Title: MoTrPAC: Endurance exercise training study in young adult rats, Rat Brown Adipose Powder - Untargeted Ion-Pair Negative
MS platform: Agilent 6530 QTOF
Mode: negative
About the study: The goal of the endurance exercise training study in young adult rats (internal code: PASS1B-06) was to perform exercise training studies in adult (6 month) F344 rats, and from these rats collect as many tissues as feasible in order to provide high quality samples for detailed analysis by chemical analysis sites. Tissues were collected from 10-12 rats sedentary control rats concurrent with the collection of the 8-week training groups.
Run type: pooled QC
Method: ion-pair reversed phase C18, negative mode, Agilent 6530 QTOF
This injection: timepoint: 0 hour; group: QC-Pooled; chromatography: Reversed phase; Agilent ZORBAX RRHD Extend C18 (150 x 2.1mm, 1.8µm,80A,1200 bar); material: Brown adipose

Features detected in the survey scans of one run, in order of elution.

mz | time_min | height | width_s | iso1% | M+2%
529.314 | 14.61 | 7.2e3 | 5 | 32 | -
853.185 | 14.61 | 3.6e3 | 4 | - | -
1160.913 | 14.61 | 3.5e3 | 16 | - | -
518.254 | 14.62 | 7.0e3 | 5 | - | -
280.153 | 14.62 | 4.9e3 | 19 | - | -
822.012 | 14.62 | 3.1e3 | 8 | 51 | -
527.310 | 14.62 | 2.6e3 | 5 | - | -
991.981 | 14.62 | 2.6e3 | 9 | - | -
737.416 | 14.62 | 2.5e3 | 5 | - | -
688.205 | 14.62 | 2.3e3 | 5 | - | -
905.986 | 14.64 | 8.5e3 | 14 | 32 | 24
505.330 | 14.64 | 6.8e3 | 6 | - | -
745.446 | 14.64 | 6.7e3 | 5 | 48 | -
227.195 | 14.64 | 5.7e3 | 4 | - | -
543.353 | 14.64 | 4.5e3 | 5 | - | -
844.925 | 14.64 | 4.4e3 | 5 | - | -
754.499 | 14.64 | 2.9e3 | 5 | - | -
767.425 | 14.64 | 2.6e3 | 5 | - | -
609.312 | 14.64 | 2.3e3 | 7 | - | -
631.289 | 14.64 | 2.2e3 | 9 | - | -
900.234 | 14.65 | 1.1e4 | 9 | 38 | 20
393.162 | 14.65 | 9.0e3 | 9 | 31 | -
646.312 | 14.65 | 8.5e3 | 9 | 45 | -
985.206 | 14.65 | 7.6e3 | 6 | 44 | 32
557.412 | 14.65 | 7.3e3 | 6 | - | -
824.529 | 14.65 | 7.1e3 | 4 | 56 | -
398.135 | 14.65 | 4.7e3 | 6 | - | -
494.312 | 14.65 | 4.2e3 | 31 | 42 | -
1155.160 | 14.65 | 4.1e3 | 10 | 53 | 31
1064.433 | 14.65 | 3.4e3 | 8 | 51 | -
979.455 | 14.65 | 3.1e3 | 4 | 66 | -
293.171 | 14.65 | 3.0e3 | 10 | - | -
752.475 | 14.65 | 2.9e3 | 8 | - | -
821.011 | 14.67 | 1.0e4 | 12 | - | -
482.112 | 14.67 | 6.8e3 | 6 | 39 | -
1070.183 | 14.67 | 6.0e3 | 10 | 43 | 27
494.282 | 14.67 | 5.1e3 | 23 | - | -
611.361 | 14.67 | 4.3e3 | 11 | 56 | -
570.311 | 14.67 | 2.6e3 | 22 | - | -
578.363 | 14.67 | 2.3e3 | 9 | - | -
809.575 | 14.69 | 5.8e3 | 24 | 50 | -
990.965 | 14.69 | 5.5e3 | 16 | - | -
1075.955 | 14.69 | 3.9e3 | 7 | - | -
1001.286 | 14.69 | 3.3e3 | 8 | 41 | -
1021.310 | 14.69 | 2.2e3 | 8 | - | -
603.300 | 14.72 | 3.2e3 | 6 | - | -
643.276 | 14.74 | 7.1e3 | 6 | - | -
496.303 | 14.74 | 5.3e3 | 5 | - | -
526.307 | 14.74 | 4.5e3 | 4 | - | -
474.254 | 14.74 | 3.6e3 | 4 | - | -
555.285 | 14.74 | 2.9e3 | 5 | - | -
530.286 | 14.74 | 2.4e3 | 5 | - | -
554.291 | 14.74 | 2.4e3 | 11 | - | -
974.270 | 14.74 | 2.4e3 | 4 | - | -
965.989 | 14.74 | 2.3e3 | 6 | - | -
475.329 | 14.74 | 2.2e3 | 17 | - | -
540.304 | 14.75 | 8.6e3 | 6 | 35 | 27
567.342 | 14.75 | 7.3e3 | 4 | - | -
953.428 | 14.75 | 6.5e3 | 4 | 48 | 27
931.443 | 14.75 | 6.0e3 | 6 | 45 | -
298.151 | 14.75 | 5.1e3 | 4 | - | -
441.244 | 14.75 | 4.2e3 | 4 | - | -
562.285 | 14.75 | 4.1e3 | 4 | - | -
477.309 | 14.75 | 3.1e3 | 5 | - | -
663.280 | 14.75 | 2.6e3 | 4 | - | -
959.179 | 14.77 | 9.9e3 | 3 | - | -
410.154 | 14.77 | 7.5e3 | 4 | - | -
706.261 | 14.77 | 3.8e3 | 6 | - | -
730.600 | 14.77 | 3.7e3 | 16 | - | -
1038.399 | 14.77 | 2.7e3 | 8 | 77 | -
1130.138 | 14.77 | 2.3e3 | 4 | - | -
545.279 | 14.80 | 3.4e3 | 9 | - | -
130.944 | 14.82 | 9.0e3 | 35 | - | -
1089.988 | 14.82 | 4.0e3 | 12 | - | -
531.274 | 14.84 | 1.0e4 | 5 | 47 | -
323.189 | 14.84 | 9.2e3 | 5 | - | -
750.072 | 14.84 | 8.8e3 | 11 | 24 | -
920.027 | 14.84 | 5.1e3 | 10 | 32 | -
1005.006 | 14.84 | 3.8e3 | 11 | - | -
298.157 | 14.84 | 3.8e3 | 34 | - | -
829.295 | 14.84 | 3.4e3 | 5 | 40 | -
659.344 | 14.84 | 2.2e3 | 13 | - | -
663.294 | 14.85 | 1.1e4 | 4 | 34 | -
410.237 | 14.85 | 9.3e3 | 6 | - | -
673.357 | 14.85 | 8.0e3 | 9 | 48 | -
835.050 | 14.85 | 7.1e3 | 10 | 33 | -
535.241 | 14.85 | 3.5e3 | 5 | - | -
295.228 | 14.85 | 3.4e3 | 5 | - | -
818.502 | 14.85 | 3.3e3 | 6 | 42 | -
685.273 | 14.85 | 2.8e3 | 4 | - | -
637.360 | 14.85 | 2.8e3 | 11 | 48 | -
132.924 | 14.85 | 2.7e3 | 14 | - | -
605.246 | 14.85 | 2.7e3 | 5 | - | -
776.452 | 14.85 | 2.6e3 | 4 | - | -
852.584 | 14.85 | 2.6e3 | 9 | 56 | -
933.428 | 14.85 | 2.3e3 | 4 | - | -
1098.246 | 14.85 | 2.2e3 | 9 | - | -
651.376 | 14.87 | 8.5e3 | 10 | 56 | 30
690.299 | 14.87 | 8.0e3 | 4 | - | -
552.332 | 14.87 | 7.0e3 | 7 | 35 | -
557.385 | 14.87 | 6.5e3 | 5 | 34 | -
645.309 | 14.87 | 4.9e3 | 4 | - | -
494.298 | 14.87 | 4.7e3 | 11 | - | -
378.157 | 14.87 | 4.2e3 | 5 | - | -
928.289 | 14.87 | 4.1e3 | 10 | 52 | 29
848.452 | 14.87 | 3.2e3 | 4 | 57 | -
225.186 | 14.87 | 3.1e3 | 8 | - | -
607.329 | 14.87 | 3.1e3 | 4 | - | -
998.287 | 14.87 | 2.9e3 | 7 | - | -
471.215 | 14.87 | 2.8e3 | 4 | - | -
494.331 | 14.87 | 2.8e3 | 11 | - | -
640.283 | 14.87 | 2.7e3 | 5 | - | -
759.338 | 14.87 | 2.6e3 | 10 | 49 | -
335.190 | 14.87 | 2.3e3 | 5 | - | -
669.296 | 14.87 | 2.2e3 | 6 | - | -
929.494 | 14.89 | 6.6e3 | 5 | 47 | -
592.252 | 14.89 | 6.0e3 | 4 | - | -
843.313 | 14.89 | 5.5e3 | 10 | 44 | 29
1099.448 | 14.89 | 3.0e3 | 4 | - | -
837.257 | 14.89 | 2.4e3 | 4 | - | -
402.260 | 14.89 | 2.3e3 | 8 | - | -
751.276 | 14.90 | 9.7e3 | 7 | - | -
531.347 | 14.90 | 7.6e3 | 6 | 39 | -
407.188 | 14.90 | 6.8e3 | 11 | 40 | -
921.230 | 14.90 | 6.1e3 | 4 | - | -
566.331 | 14.90 | 6.1e3 | 7 | 38 | -
1014.471 | 14.90 | 3.5e3 | 5 | 56 | -
588.314 | 14.90 | 2.9e3 | 5 | - | -
1091.187 | 14.90 | 2.6e3 | 4 | - | -
731.212 | 14.90 | 2.2e3 | 4 | - | -
367.217 | 14.92 | 7.1e3 | 5 | - | -
758.336 | 14.92 | 5.8e3 | 9 | - | -
609.255 | 14.94 | 9.9e3 | 5 | 41 | -
972.370 | 14.94 | 7.2e3 | 5 | 65 | -
850.468 | 14.94 | 5.5e3 | 5 | - | -
714.297 | 14.94 | 5.3e3 | 6 | - | -
435.211 | 14.94 | 5.3e3 | 5 | - | -
694.233 | 14.94 | 5.3e3 | 5 | - | -
892.517 | 14.94 | 5.1e3 | 5 | - | -
1026.322 | 14.94 | 4.7e3 | 8 | 55 | -
594.302 | 14.94 | 4.6e3 | 6 | - | -
303.232 | 14.94 | 4.2e3 | 6 | - | -
1013.268 | 14.94 | 3.6e3 | 10 | - | -
944.942 | 14.94 | 3.0e3 | 6 | - | -
864.188 | 14.94 | 2.7e3 | 4 | - | -
836.514 | 14.94 | 2.7e3 | 5 | - | -
779.212 | 14.94 | 2.6e3 | 8 | - | -
884.254 | 14.94 | 2.5e3 | 5 | - | -
279.233 | 14.97 | 1.1e4 | 6 | 26 | -
826.469 | 14.97 | 8.8e3 | 5 | 49 | -
1002.321 | 14.97 | 6.6e3 | 7 | 36 | -
811.515 | 14.97 | 5.5e3 | 5 | 64 | -
482.348 | 14.97 | 5.2e3 | 5 | 22 | -
411.243 | 14.97 | 4.5e3 | 6 | 32 | -
706.284 | 14.97 | 2.6e3 | 6 | - | -
825.235 | 14.97 | 2.5e3 | 5 | - | -
860.252 | 14.99 | 1.1e4 | 6 | 33 | -
775.276 | 14.99 | 1.1e4 | 6 | - | -
670.233 | 14.99 | 9.5e3 | 6 | 39 | -
1148.650 | 14.99 | 9.2e3 | 5 | 58 | 24
945.230 | 14.99 | 7.8e3 | 6 | 28 | -
755.211 | 14.99 | 6.1e3 | 5 | - | -
687.324 | 14.99 | 5.9e3 | 6 | 38 | -
953.493 | 14.99 | 5.2e3 | 5 | 46 | -
684.349 | 14.99 | 5.0e3 | 4 | 37 | -
1128.588 | 14.99 | 4.9e3 | 5 | - | -
840.188 | 14.99 | 4.7e3 | 5 | 33 | -
740.256 | 14.99 | 3.7e3 | 6 | - | -
485.323 | 14.99 | 3.1e3 | 5 | - | -
528.305 | 14.99 | 3.1e3 | 4 | - | -
854.500 | 14.99 | 3.1e3 | 4 | - | -
1115.186 | 14.99 | 2.5e3 | 4 | - | -
1038.472 | 14.99 | 2.4e3 | 6 | - | -
161.093 | 14.99 | 2.2e3 | 9 | - | -
741.245 | 15.00 | 8.4e3 | 5 | 35 | -
1114.622 | 15.00 | 5.2e3 | 4 | - | -
826.224 | 15.00 | 4.8e3 | 5 | - | -
653.292 | 15.00 | 4.5e3 | 5 | - | -
1030.208 | 15.00 | 4.0e3 | 6 | - | -
911.201 | 15.00 | 3.7e3 | 5 | - | -
455.269 | 15.00 | 2.9e3 | 5 | - | -
446.288 | 15.00 | 2.3e3 | 6 | - | -
655.422 | 15.02 | 1.0e4 | 5 | 44 | -
1019.610 | 15.02 | 9.2e3 | 4 | 70 | 18
543.307 | 15.02 | 7.8e3 | 6 | - | -
1090.621 | 15.02 | 7.2e3 | 5 | - | -
557.363 | 15.02 | 7.2e3 | 5 | 42 | 15
540.333 | 15.02 | 4.0e3 | 6 | 45 | -
1104.587 | 15.02 | 3.8e3 | 4 | 74 | -
1175.600 | 15.02 | 3.4e3 | 4 | - | -
213.186 | 15.02 | 2.8e3 | 5 | - | -
1074.319 | 15.02 | 2.7e3 | 9 | 46 | -
353.216 | 15.02 | 2.6e3 | 18 | - | -
546.285 | 15.02 | 2.6e3 | 7 | - | -
620.358 | 15.02 | 2.6e3 | 4 | - | -
970.352 | 15.02 | 2.3e3 | 5 | - | -
646.234 | 15.04 | 6.2e3 | 6 | 32 | -
1080.589 | 15.04 | 5.1e3 | 4 | 55 | -
731.211 | 15.04 | 4.6e3 | 5 | - | -
558.289 | 15.04 | 4.3e3 | 5 | - | -
830.501 | 15.04 | 3.7e3 | 6 | 51 | 26
522.292 | 15.04 | 3.6e3 | 7 | 33 | -
845.520 | 15.04 | 3.5e3 | 5 | 37 | -
1097.679 | 15.04 | 3.2e3 | 4 | - | -
1165.569 | 15.04 | 2.7e3 | 5 | - | -
816.189 | 15.04 | 2.3e3 | 6 | - | -
663.325 | 15.05 | 1.1e4 | 5 | 39 | -
660.350 | 15.05 | 8.4e3 | 6 | 49 | -
557.294 | 15.05 | 3.7e3 | 8 | - | -
504.310 | 15.05 | 3.4e3 | 6 | - | -
1006.209 | 15.07 | 8.9e3 | 7 | 28 | -
858.533 | 15.07 | 8.7e3 | 6 | 51 | 23
1091.187 | 15.07 | 5.9e3 | 7 | 37 | -
271.228 | 15.07 | 4.7e3 | 6 | - | -
349.205 | 15.07 | 4.6e3 | 4 | - | -
943.511 | 15.07 | 3.9e3 | 5 | 52 | -
1176.163 | 15.07 | 3.7e3 | 7 | 43 | -
544.289 | 15.07 | 3.7e3 | 5 | - | -
390.312 | 15.07 | 2.7e3 | 7 | - | -
1050.319 | 15.09 | 8.1e3 | 8 | 55 | -
433.237 | 15.09 | 6.6e3 | 5 | 26 | -
251.202 | 15.09 | 6.0e3 | 4 | - | -
496.266 | 15.09 | 5.2e3 | 5 | - | -
496.231 | 15.09 | 4.6e3 | 6 | - | -
1116.640 | 15.09 | 2.3e3 | 9 | - | -
767.260 | 15.10 | 8.2e3 | 5 | 33 | -
852.238 | 15.10 | 6.2e3 | 4 | 43 | -
937.216 | 15.10 | 3.6e3 | 5 | - | -
679.306 | 15.10 | 3.6e3 | 6 | - | -
472.302 | 15.10 | 3.2e3 | 5 | - | -
568.252 | 15.10 | 3.0e3 | 5 | - | -
1022.190 | 15.10 | 2.6e3 | 4 | - | -
975.498 | 15.10 | 2.3e3 | 4 | - | -
1072.301 | 15.10 | 2.2e3 | 8 | 65 | -
307.195 | 15.12 | 1.1e4 | 5 | - | -
647.320 | 15.12 | 5.1e3 | 5 | 42 | -
567.289 | 15.12 | 3.2e3 | 5 | - | -
611.272 | 15.12 | 2.9e3 | 5 | - | -
631.336 | 15.14 | 1.0e4 | 5 | 31 | -
628.362 | 15.14 | 5.5e3 | 5 | - | -
834.533 | 15.14 | 3.9e3 | 6 | 54 | -
639.327 | 15.14 | 3.5e3 | 6 | - | -
680.363 | 15.14 | 3.3e3 | 6 | - | -
537.256 | 15.14 | 2.9e3 | 4 | - | -
1076.652 | 15.14 | 2.5e3 | 5 | - | -
569.321 | 15.14 | 2.4e3 | 9 | - | -
1161.629 | 15.14 | 2.3e3 | 4 | - | -
897.230 | 15.15 | 1.1e4 | 6 | 33 | 11
573.423 | 15.15 | 6.6e3 | 5 | 27 | -
982.210 | 15.15 | 6.1e3 | 6 | - | -
1067.187 | 15.15 | 5.4e3 | 6 | - | -
367.231 | 15.15 | 3.8e3 | 13 | - | -
1052.652 | 15.15 | 3.7e3 | 4 | 62 | -
1137.628 | 15.15 | 3.4e3 | 4 | - | -
571.854 | 15.17 | 7.2e3 | 13 | - | -
607.262 | 15.17 | 4.7e3 | 5 | 37 | -
656.368 | 15.17 | 2.8e3 | 4 | 47 | -
629.244 | 15.17 | 2.5e3 | 5 | - | -
457.401 | 15.17 | 2.5e3 | 5 | - | -
381.232 | 15.19 | 1.1e4 | 5 | - | -
401.899 | 15.19 | 7.4e3 | 13 | - | -
594.269 | 15.19 | 7.2e3 | 5 | 23 | -
594.132 | 15.19 | 6.8e3 | 11 | 28 | -
509.156 | 15.19 | 6.4e3 | 11 | 28 | -
656.832 | 15.19 | 5.9e3 | 13 | - | -
572.304 | 15.19 | 5.4e3 | 5 | 38 | -
679.110 | 15.19 | 5.0e3 | 11 | 26 | -
473.232 | 15.19 | 4.6e3 | 5 | - | -
911.765 | 15.19 | 4.3e3 | 11 | - | -
764.088 | 15.19 | 3.7e3 | 11 | - | -
679.248 | 15.19 | 3.7e3 | 4 | - | -
1081.721 | 15.19 | 3.6e3 | 10 | - | -
316.921 | 15.19 | 3.3e3 | 14 | - | -
1166.696 | 15.19 | 3.0e3 | 7 | - | -
849.065 | 15.19 | 3.0e3 | 11 | 35 | -
593.366 | 15.19 | 2.5e3 | 7 | - | -
574.334 | 15.19 | 2.5e3 | 5 | - | -
764.226 | 15.19 | 2.4e3 | 4 | - | -
934.042 | 15.19 | 2.4e3 | 10 | - | -
486.877 | 15.20 | 6.4e3 | 13 | - | -
741.809 | 15.20 | 5.7e3 | 12 | - | -
996.742 | 15.20 | 3.9e3 | 8 | - | -
297.244 | 15.20 | 3.8e3 | 6 | - | -
231.944 | 15.20 | 3.2e3 | 15 | - | -
593.304 | 15.20 | 2.4e3 | 5 | - | -
502.294 | 15.22 | 5.9e3 | 5 | 37 | -
826.786 | 15.22 | 5.3e3 | 11 | - | -
438.269 | 15.22 | 5.1e3 | 5 | - | -
719.275 | 15.22 | 3.3e3 | 4 | - | -
801.531 | 15.22 | 2.5e3 | 4 | - | -
716.257 | 15.24 | 1.1e4 | 6 | 33 | -
563.272 | 15.24 | 8.7e3 | 5 | 29 | -
801.235 | 15.24 | 8.6e3 | 6 | 28 | -
604.362 | 15.24 | 7.8e3 | 6 | 57 | -
425.257 | 15.24 | 7.6e3 | 5 | 24 | -
886.212 | 15.24 | 6.8e3 | 5 | 31 | -
458.350 | 15.24 | 5.8e3 | 6 | 35 | -
461.324 | 15.24 | 5.6e3 | 6 | 32 | -
526.306 | 15.24 | 5.2e3 | 6 | - | -
549.320 | 15.24 | 5.1e3 | 7 | 35 | -
971.190 | 15.24 | 5.0e3 | 5 | 30 | -
161.093 | 15.24 | 4.2e3 | 4 | - | -
1056.167 | 15.24 | 4.0e3 | 5 | - | -
923.653 | 15.24 | 3.6e3 | 4 | - | -
692.315 | 15.24 | 3.5e3 | 6 | - | -
543.326 | 15.24 | 3.3e3 | 6 | - | -
1141.145 | 15.24 | 3.3e3 | 5 | - | -
733.227 | 15.24 | 3.1e3 | 4 | - | -
673.368 | 15.24 | 2.9e3 | 5 | - | -
205.084 | 15.24 | 2.8e3 | 6 | - | -
570.324 | 15.24 | 2.7e3 | 10 | - | -
713.354 | 15.24 | 2.6e3 | 4 | - | -
804.253 | 15.24 | 2.6e3 | 5 | - | -
687.384 | 15.25 | 7.6e3 | 4 | 31 | -
585.304 | 15.25 | 7.5e3 | 6 | - | -
668.315 | 15.25 | 7.3e3 | 4 | 32 | -
753.291 | 15.25 | 5.9e3 | 5 | 37 | -
838.269 | 15.25 | 5.3e3 | 5 | - | -
648.250 | 15.25 | 4.2e3 | 5 | - | -
460.284 | 15.25 | 4.1e3 | 5 | 44 | -
382.255 | 15.25 | 3.7e3 | 6 | - | -
684.410 | 15.25 | 2.6e3 | 5 | - | -
662.368 | 15.25 | 2.3e3 | 5 | - | -
924.370 | 15.27 | 7.5e3 | 5 | 40 | 23
707.211 | 15.27 | 6.2e3 | 4 | - | -
469.285 | 15.27 | 4.7e3 | 5 | - | -
877.168 | 15.27 | 3.0e3 | 3 | - | -
586.315 | 15.27 | 2.9e3 | 4 | - | -
792.189 | 15.27 | 2.9e3 | 4 | - | -
1163.647 | 15.27 | 2.7e3 | 4 | - | -
482.337 | 15.27 | 2.4e3 | 5 | - | -
566.501 | 15.27 | 2.2e3 | 5 | - | -
1032.588 | 15.29 | 9.9e3 | 6 | 55 | 18
622.234 | 15.29 | 6.6e3 | 5 | 38 | -
1019.652 | 15.29 | 5.5e3 | 5 | 56 | 17
1078.668 | 15.29 | 5.4e3 | 5 | 60 | -
299.201 | 15.29 | 3.1e3 | 4 | - | -
513.312 | 15.29 | 3.0e3 | 6 | - | -
515.276 | 15.29 | 2.8e3 | 6 | - | -
727.411 | 15.29 | 2.2e3 | 7 | - | -
540.333 | 15.30 | 7.5e3 | 5 | - | -
362.195 | 15.30 | 6.1e3 | 6 | - | -
534.282 | 15.30 | 5.9e3 | 6 | - | -
359.221 | 15.30 | 5.1e3 | 6 | 25 | -
806.501 | 15.30 | 4.2e3 | 9 | - | -
143.992 | 15.30 | 4.1e3 | 11 | - | -
1117.566 | 15.30 | 3.4e3 | 5 | 67 | -
382.297 | 15.30 | 2.5e3 | 5 | - | -
718.353 | 15.30 | 2.3e3 | 7 | - | -
455.410 | 15.32 | 4.6e3 | 3 | - | -
1134.656 | 15.32 | 4.3e3 | 5 | 63 | -
820.518 | 15.32 | 3.8e3 | 8 | 65 | -
721.327 | 15.32 | 3.4e3 | 7 | 39 | -
724.303 | 15.32 | 2.9e3 | 9 | 40 | -
528.474 | 15.32 | 2.9e3 | 20 | 44 | -
385.273 | 15.32 | 2.4e3 | 5 | - | -
1131.677 | 15.32 | 2.3e3 | 5 | 60 | -
530.304 | 15.32 | 2.3e3 | 5 | - | -
804.537 | 15.32 | 2.2e3 | 4 | - | -
309.205 | 15.34 | 1.1e4 | 5 | 24 | -
807.507 | 15.34 | 3.9e3 | 7 | 44 | -
904.568 | 15.34 | 2.5e3 | 5 | 86 | -
1045.667 | 15.35 | 9.8e3 | 5 | 56 | 19
472.234 | 15.35 | 7.9e3 | 8 | 30 | -
351.222 | 15.35 | 6.3e3 | 5 | - | -
950.387 | 15.35 | 5.6e3 | 6 | 58 | 23
1067.649 | 15.35 | 4.6e3 | 5 | 47 | -
487.340 | 15.35 | 4.0e3 | 6 | - | -
1152.625 | 15.35 | 2.6e3 | 5 | 56 | -
982.209 | 15.37 | 1.0e4 | 10 | 34 | 13
572.317 | 15.37 | 9.7e3 | 7 | 34 | 10
413.292 | 15.37 | 8.3e3 | 5 | 28 | -
1067.187 | 15.37 | 5.3e3 | 10 | 42 | 17
484.365 | 15.37 | 5.1e3 | 5 | 29 | -
1152.162 | 15.37 | 4.8e3 | 4 | - | -
1094.645 | 15.37 | 2.9e3 | 5 | - | -
381.247 | 15.37 | 2.8e3 | 14 | - | -
742.271 | 15.37 | 2.7e3 | 8 | 35 | -
568.344 | 15.37 | 2.7e3 | 7 | - | -
569.344 | 15.37 | 2.6e3 | 5 | - | -
1026.319 | 15.37 | 2.4e3 | 12 | 48 | -
1058.603 | 15.39 | 8.8e3 | 5 | 47 | -
321.211 | 15.39 | 7.8e3 | 5 | 33 | -
684.298 | 15.39 | 5.2e3 | 6 | - | -
704.299 | 15.39 | 2.7e3 | 5 | - | -
957.595 | 15.40 | 1.0e4 | 5 | 44 | -
1143.581 | 15.40 | 4.7e3 | 5 | 49 | -
283.264 | 15.40 | 4.0e3 | 39 | - | -
363.222 | 15.40 | 3.1e3 | 5 | - | -
966.639 | 15.40 | 2.7e3 | 5 | 68 | -
645.277 | 15.40 | 2.2e3 | 5 | - | -
560.299 | 15.42 | 1.1e4 | 4 | 44 | -
1078.669 | 15.42 | 1.0e4 | 6 | 63 | 20
818.204 | 15.42 | 9.3e3 | 6 | 28 | -
903.182 | 15.42 | 7.1e3 | 7 | 26 | -
1084.619 | 15.42 | 6.9e3 | 5 | 61 | -
662.366 | 15.42 | 5.0e3 | 6 | 54 | -
979.575 | 15.42 | 4.6e3 | 4 | 56 | -
541.290 | 15.42 | 4.5e3 | 5 | 30 | -
1163.645 | 15.42 | 4.4e3 | 7 | 74 | 32
